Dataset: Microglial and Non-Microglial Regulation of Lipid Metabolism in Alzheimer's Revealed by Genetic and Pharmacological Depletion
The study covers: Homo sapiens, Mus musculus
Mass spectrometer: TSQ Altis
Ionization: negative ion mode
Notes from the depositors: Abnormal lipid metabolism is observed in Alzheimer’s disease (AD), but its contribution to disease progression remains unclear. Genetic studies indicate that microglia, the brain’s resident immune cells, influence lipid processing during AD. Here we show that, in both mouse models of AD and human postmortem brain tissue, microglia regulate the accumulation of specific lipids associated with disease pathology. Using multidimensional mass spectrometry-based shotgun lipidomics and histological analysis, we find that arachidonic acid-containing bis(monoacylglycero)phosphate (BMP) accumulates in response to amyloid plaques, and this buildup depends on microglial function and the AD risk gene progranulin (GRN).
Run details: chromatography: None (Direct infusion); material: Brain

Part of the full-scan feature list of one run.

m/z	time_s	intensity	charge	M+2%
618.3	42	1.3e4	-	-
928.5	43	2.9e4	-	-
620.7	43	2.6e4	-	-
968.3	43	2.2e4	-	-
972.6	43	2.1e4	-	-
995.0	43	1.9e4	-	-
999.5	43	1.3e4	-	-
958.2	43	9.5e3	-	-
675.2	44	4.7e4	-	-
697.2	44	2.8e4	-	-
669.2	44	1.8e4	-	-
979.3	44	1.5e4	-	-
971.2	44	1.4e4	-	-
991.4	44	1.1e4	-	-
640.8	45	3.4e4	-	-
987.3	45	3.4e4	-	-
620.1	45	2.7e4	-	-
940.1	45	2.4e4	-	-
612.3	45	2.3e4	-	-
956.4	45	1.8e4	-	-
624.6	45	1.8e4	-	-
667.1	45	1.4e4	-	-
970.6	45	1.4e4	-	-
657.6	46	5.6e4	-	-
950.3	46	3.5e4	-	-
985.5	46	1.9e4	-	-
992.1	46	1.3e4	-	-
995.4	46	1.2e4	-	-
663.9	46	9.9e3	-	-
670.2	47	2.2e4	-	-
616.3	47	1.8e4	-	-
928.8	47	1.4e4	-	-
899.7	47	3.1e4	-	-
947.5	47	2.9e4	-	-
608.7	47	1.7e4	-	-
923.4	47	1.5e4	-	-
965.3	47	1.4e4	-	-
921.2	48	3.6e4	-	-
672.6	48	2.9e4	-	-
627.1	48	2.6e4	-	-
